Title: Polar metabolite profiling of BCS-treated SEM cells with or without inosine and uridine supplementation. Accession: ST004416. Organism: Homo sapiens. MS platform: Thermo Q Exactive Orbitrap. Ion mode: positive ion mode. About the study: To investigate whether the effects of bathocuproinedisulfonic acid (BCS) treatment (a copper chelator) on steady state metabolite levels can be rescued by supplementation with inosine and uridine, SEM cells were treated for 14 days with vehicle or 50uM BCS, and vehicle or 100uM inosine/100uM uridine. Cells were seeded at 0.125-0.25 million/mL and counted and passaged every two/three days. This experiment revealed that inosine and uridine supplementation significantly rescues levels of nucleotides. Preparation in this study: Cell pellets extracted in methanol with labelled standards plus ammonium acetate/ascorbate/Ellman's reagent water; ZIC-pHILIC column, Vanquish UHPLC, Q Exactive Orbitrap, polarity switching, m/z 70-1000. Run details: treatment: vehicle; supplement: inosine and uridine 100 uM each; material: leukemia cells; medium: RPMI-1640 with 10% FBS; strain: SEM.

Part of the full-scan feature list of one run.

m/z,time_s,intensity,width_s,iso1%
247.088,307,1.0e5,32,-
248.093,307,9.4e4,17,-
445.177,307,9.3e4,25,-
251.047,307,8.9e4,52,-
111.059,307,8.2e4,14,-
461.207,308,1.0e5,59,-
832.584,308,8.9e4,30,-
120.102,309,2.7e5,13,-
120.070,309,1.3e5,5,-
548.504,309,9.4e4,44,-
839.631,309,9.2e4,5,-
205.082,309,9.0e4,18,-
200.165,310,1.1e5,76,-
350.157,310,7.0e4,8,-
362.973,310,6.6e4,17,-
203.139,311,5.9e5,27,-
120.069,311,3.0e5,38,-
123.100,311,6.5e4,10,-
370.279,312,6.6e4,9,-
556.441,312,6.5e4,7,-
621.439,313,9.1e4,32,-
269.211,313,7.9e4,18,-
131.162,315,7.7e5,67,-
84.509,315,1.5e5,22,-
353.324,315,9.8e4,52,-
72.050,315,8.9e4,49,-
144.138,316,1.7e5,59,-
396.979,316,1.3e5,25,-
448.233,316,6.5e4,14,-
120.061,317,2.3e5,20,-
414.043,317,1.9e5,22,-
398.010,317,1.3e5,53,-
90.547,317,1.3e5,8,-
602.001,317,9.6e4,29,-
125.090,317,9.3e4,61,-
198.043,317,7.9e4,25,-
183.102,317,6.2e4,10,-
414.029,318,2.1e5,12,-
102.091,318,1.4e5,91,-
371.315,318,1.3e5,40,-
390.119,318,1.0e5,42,-
368.264,318,8.2e4,7,-
199.144,319,9.2e4,72,-
307.102,319,8.9e4,13,-
114.055,319,6.4e4,10,-
512.415,319,6.1e4,12,-
442.037,320,8.8e5,5,-
167.081,320,7.5e5,5,-
204.087,320,7.3e5,59,-
159.076,320,3.7e5,21,-
191.103,320,3.5e5,5,-
137.071,320,3.0e5,6,-
367.004,320,2.7e5,35,-
161.092,320,2.0e5,6,-
183.077,320,2.0e5,6,-
90.547,320,1.7e5,13,-
417.997,320,1.6e5,14,-
413.776,320,1.6e5,6,-
158.118,320,1.5e5,38,-
217.082,320,1.4e5,21,-
328.109,320,1.4e5,45,-
388.253,320,1.3e5,59,-
171.076,320,1.3e5,62,-
101.071,320,1.2e5,32,-
127.039,320,1.1e5,18,-
283.175,320,1.1e5,97,-
123.055,320,1.1e5,80,-
113.023,320,1.1e5,31,-
168.065,320,1.0e5,68,-
413.960,320,9.6e4,18,-
138.091,320,9.2e4,12,-
129.066,320,8.8e4,13,-
150.112,320,8.7e4,9,-
95.060,320,8.6e4,23,-
155.107,320,8.3e4,42,-
445.177,320,7.7e4,14,-
267.083,320,7.5e4,32,-
180.032,320,7.1e4,9,-
120.030,322,1.1e5,13,-
250.109,322,1.1e5,15,-
418.007,322,1.1e5,15,-
216.196,322,8.6e4,22,-
163.112,322,8.5e4,7,-
277.200,322,7.7e4,18,-
306.098,323,7.1e5,17,-
134.081,323,2.6e5,17,-
149.060,323,9.6e4,61,-
773.586,323,6.6e4,13,-
141.066,324,4.6e5,24,-
232.081,324,3.8e5,58,-
305.102,324,1.9e5,21,-
160.060,324,1.3e5,43,-
228.232,324,6.8e4,9,-
362.157,324,6.5e4,8,-
242.211,324,5.2e4,6,-
72.044,325,7.6e5,43,-
129.102,325,4.1e5,34,-
288.088,325,1.5e5,20,-
166.071,325,1.4e5,39,-
196.060,325,7.1e4,16,-
138.076,326,8.6e5,32,-
517.041,326,3.6e5,38,-
498.027,326,2.2e5,31,-
518.033,326,1.7e5,29,-
102.028,326,1.6e5,22,-
121.063,326,1.2e5,36,-
71.939,327,1.7e5,13,-
85.028,327,1.5e5,53,-
413.022,327,8.4e4,23,-
343.113,327,6.2e4,7,-
780.587,327,5.9e4,13,-
102.051,328,2.3e5,21,-
155.154,328,1.1e5,20,-
102.062,328,6.6e4,7,-
835.603,330,7.4e4,13,-
148.097,331,3.3e5,31,-
247.088,331,7.9e4,15,-
730.572,331,5.9e4,8,-
119.085,332,1.8e5,38,-
216.196,332,8.8e4,13,-
123.092,332,6.7e4,20,-
119.081,333,5.0e5,40,-
102.058,333,2.8e5,23,-
120.062,333,1.8e5,17,-
102.028,333,1.6e5,9,-
279.071,333,8.7e4,12,-
160.097,333,7.6e4,16,-
170.081,333,5.7e4,8,-
103.052,334,1.5e5,32,-
120.031,334,1.1e5,22,-
102.060,334,1.0e5,24,-
124.039,334,1.0e5,51,-
194.055,334,8.8e4,14,-
122.081,334,7.5e4,13,-
183.102,334,7.4e4,9,-
269.211,334,7.1e4,8,-
90.055,335,6.4e5,36,-
320.078,335,4.2e5,47,-
74.060,335,3.4e5,44,-
130.086,335,2.6e5,31,-
707.540,335,9.2e4,8,-
745.556,335,7.4e4,22,-
337.031,335,6.7e4,10,-
164.055,337,1.1e5,20,-
133.079,337,6.9e4,6,-
432.280,337,6.7e4,36,-
71.939,338,1.5e5,12,-
319.081,338,1.3e5,24,-
239.066,338,8.6e4,10,-
322.295,338,7.8e4,16,-
163.112,338,6.3e4,14,-
194.085,338,5.6e4,7,-
146.045,339,3.3e5,21,-
197.056,339,7.8e4,21,-
217.118,339,6.6e4,10,-
380.336,339,6.1e4,8,-
156.029,340,2.6e5,21,-
319.094,340,9.9e4,27,-
242.175,340,7.2e4,7,-
448.232,340,6.5e4,21,-
185.165,341,2.7e5,20,-
338.088,341,1.6e5,23,-
302.067,341,1.3e5,23,-
200.184,341,9.1e4,98,-
691.995,341,9.0e4,29,-
150.112,341,7.9e4,43,-
418.932,341,6.5e4,13,-
182.190,342,3.7e5,22,-
156.102,342,3.6e5,27,-
152.057,342,3.1e5,19,-
215.066,342,1.9e5,37,-
501.002,342,1.2e5,20,-
290.268,342,9.1e4,81,-
210.061,343,4.0e5,20,-
337.104,343,1.1e5,14,-
381.171,343,8.1e4,24,-
280.162,343,7.6e4,51,-
205.118,343,6.9e4,15,-
301.048,343,6.8e4,19,-
294.081,345,5.4e5,19,-
410.073,345,4.7e5,5,-
276.071,345,4.6e5,23,-
247.093,345,3.1e5,9,-
548.010,345,2.6e5,49,-
293.097,345,1.8e5,10,-
240.050,345,1.8e5,22,-
428.084,345,1.5e5,9,-
394.352,345,1.5e5,73,-
258.060,345,1.3e5,25,-
577.414,345,1.1e5,58,-
366.066,345,1.1e5,13,-
126.055,345,1.0e5,47,-
116.036,345,8.6e4,12,-
213.087,345,8.3e4,15,-
770.564,345,8.0e4,27,-
502.243,345,7.8e4,27,-
445.177,345,6.8e4,15,-
450.933,346,3.9e5,14,17
116.066,346,3.4e5,6,-
123.097,346,3.0e5,22,-
173.165,346,3.0e5,13,-
134.118,346,1.6e5,17,-
368.424,346,9.5e4,10,-
172.116,346,7.6e4,17,-
76.088,346,7.3e4,13,-
114.055,346,6.4e4,9,-
188.128,347,1.2e5,28,-
120.044,347,9.1e4,38,-
533.388,347,8.7e4,47,-
83.060,348,8.6e5,144,-
718.537,348,8.1e4,9,-
466.907,348,7.7e4,16,-
186.124,348,6.7e4,25,-
132.138,349,3.8e5,9,-
425.287,349,2.1e5,39,-
222.093,349,1.1e5,8,-
175.043,349,9.6e4,20,-
719.576,349,9.5e4,35,-
203.175,349,9.4e4,14,-
419.113,349,8.9e4,13,-
512.415,349,8.5e4,25,-
90.659,349,8.0e4,17,-
707.540,349,6.9e4,12,-
241.154,350,5.1e5,23,-
696.950,350,8.5e4,10,-
161.128,350,6.6e4,6,-
138.091,350,5.9e4,7,-
482.405,352,2.0e5,118,-
818.929,352,1.7e5,28,-
163.111,352,1.1e5,24,-
342.060,352,9.9e4,23,-
121.087,352,7.9e4,13,-
404.308,352,7.2e4,18,-
171.185,352,6.8e4,7,-
247.087,352,5.9e4,12,-
116.066,353,9.4e5,10,-
128.143,353,3.8e5,13,-
234.076,353,2.8e5,32,-
518.369,353,1.4e5,15,-
84.508,353,1.0e5,10,-
424.363,353,8.9e4,42,-
343.259,353,7.7e4,17,-
476.306,353,6.9e4,20,-
116.037,354,6.5e5,10,-
116.105,354,5.4e5,10,-
242.222,354,1.9e5,15,-
396.199,354,1.1e5,45,-
261.131,354,1.0e5,55,-
237.169,354,8.0e4,14,-
90.658,354,7.7e4,9,-
175.148,354,7.6e4,40,-
117.102,354,6.5e4,17,-
112.075,354,6.0e4,10,-
420.955,355,8.4e5,47,16
121.081,355,7.5e5,24,-
229.154,355,1.6e5,29,-
368.264,355,9.6e4,35,-
459.988,355,9.1e4,24,-
133.079,355,8.2e4,13,-
435.219,355,7.8e4,16,-
658.509,355,7.7e4,21,-
305.268,355,7.1e4,43,-
196.133,355,6.1e4,8,-
90.547,356,2.6e5,34,-
72.044,356,2.3e5,42,-
778.515,356,2.2e5,14,-
118.123,356,2.0e5,9,-
496.938,356,1.1e5,17,-
122.089,356,1.1e5,13,-
537.192,356,6.8e4,9,-
502.393,356,6.5e4,13,-
117.068,357,5.1e5,31,-
459.974,357,2.1e5,36,-
359.253,357,1.6e5,31,-
159.149,357,1.4e5,17,-
501.002,357,1.1e5,9,-
152.034,357,8.7e4,36,-
489.361,357,7.2e4,10,-
122.120,357,6.4e4,15,-
157.170,359,4.7e5,15,-
157.097,359,2.6e5,21,-
506.257,359,1.1e5,57,-
205.118,359,7.2e4,14,-
183.102,359,6.2e4,14,-
274.273,359,5.6e4,8,-
119.085,360,1.5e5,9,-
141.139,360,9.5e4,12,-
122.049,360,8.8e4,15,-
166.071,360,8.3e4,7,-
152.057,360,6.7e4,8,-
837.616,360,6.2e4,13,-
116.074,361,9.0e5,8,-
116.078,361,3.3e5,6,-
501.390,361,2.0e5,42,-
116.061,361,1.9e5,20,-
118.077,361,1.8e5,30,-
122.080,361,1.5e5,23,-
854.885,361,1.3e5,20,-
512.042,361,1.3e5,12,-
152.107,361,6.5e4,7,-
830.906,362,1.2e5,30,-
456.917,362,8.5e4,13,-
393.290,362,8.1e4,13,-
130.123,363,5.6e5,3,-
294.115,363,7.2e4,9,-
92.990,363,6.7e4,10,-
469.399,363,6.2e4,9,-
444.379,364,4.9e5,112,-
462.361,364,3.5e5,42,-
143.154,364,2.3e5,13,-
181.028,364,1.8e5,20,-
630.048,364,1.7e5,25,-
858.895,364,1.2e5,15,-
146.165,364,1.1e5,20,-
440.942,365,3.9e5,22,20
852.887,365,3.8e5,14,34
457.303,365,3.5e5,53,-
244.080,365,1.8e5,22,-
302.243,365,1.4e5,20,-
176.139,365,1.4e5,16,-
518.257,365,1.1e5,19,-
213.160,365,1.1e5,144,-
161.165,365,8.9e4,9,-
170.129,365,7.4e4,7,-
90.091,367,5.6e5,13,-
206.077,367,1.9e5,23,-
412.389,367,1.7e5,17,-
189.123,367,1.6e5,27,-
428.384,367,1.5e5,28,-
140.002,367,9.8e4,6,-
113.107,368,1.5e5,14,-
114.128,368,9.8e4,10,-
124.024,369,2.0e5,23,-
297.069,369,1.8e5,14,-
101.107,369,1.5e5,10,-
311.037,369,1.3e5,12,-
458.307,369,9.0e4,30,-
322.295,369,8.1e4,13,-
176.128,370,9.3e5,16,-
722.508,370,1.5e5,54,-
445.382,370,1.4e5,35,-
404.118,370,1.1e5,6,-
317.086,370,8.5e4,5,-
261.144,371,5.9e5,17,-
273.071,371,2.5e5,19,-
786.163,371,2.2e5,16,-
129.139,371,1.9e5,10,-
299.037,371,1.8e5,14,-
325.064,371,1.7e5,14,-
158.096,371,1.5e5,20,-
168.149,371,1.3e5,8,-
120.061,371,1.2e5,13,-
415.098,371,1.2e5,7,-
387.089,371,1.0e5,10,-
219.097,372,3.8e5,18,-
485.070,372,3.4e5,20,-
424.108,372,2.8e5,16,-
277.055,372,2.2e5,19,-
367.005,372,1.6e5,8,-
135.092,372,1.4e5,7,-
188.176,372,1.3e5,19,-
544.132,372,1.3e5,10,-
258.072,372,1.2e5,14,-
286.248,372,1.1e5,44,-
462.091,374,2.2e5,18,-
681.028,374,1.8e5,14,-
327.031,374,1.6e5,14,-
142.123,374,1.4e5,13,-
274.079,374,1.4e5,10,-
446.058,374,1.1e5,9,-
128.107,374,9.9e4,16,-
186.095,374,9.9e4,10,-
207.106,374,9.3e4,10,-
438.221,374,9.0e4,35,-
170.081,374,8.8e4,9,-
390.119,375,7.7e5,24,19
116.075,375,6.3e5,15,-
463.088,375,6.1e5,18,-
116.038,375,2.4e5,8,-
322.132,375,1.4e5,20,-
358.124,375,1.4e5,10,-
507.053,375,1.1e5,9,-
431.079,375,1.1e5,8,-
259.044,375,1.0e5,13,-
276.090,376,3.8e5,16,-
187.108,376,3.3e5,16,-
438.378,376,2.2e5,157,-
205.082,376,1.7e5,16,-
284.134,376,1.7e5,14,-
345.080,376,1.6e5,18,-
115.123,376,1.5e5,9,-
559.998,376,1.4e5,15,-
304.150,376,1.3e5,13,-
397.073,376,9.7e4,10,-
171.096,376,9.5e4,12,-
286.061,377,6.2e5,23,-
190.107,377,2.6e5,44,-
443.102,377,2.5e5,16,-
703.011,377,2.1e5,21,-
278.123,377,1.9e5,17,-
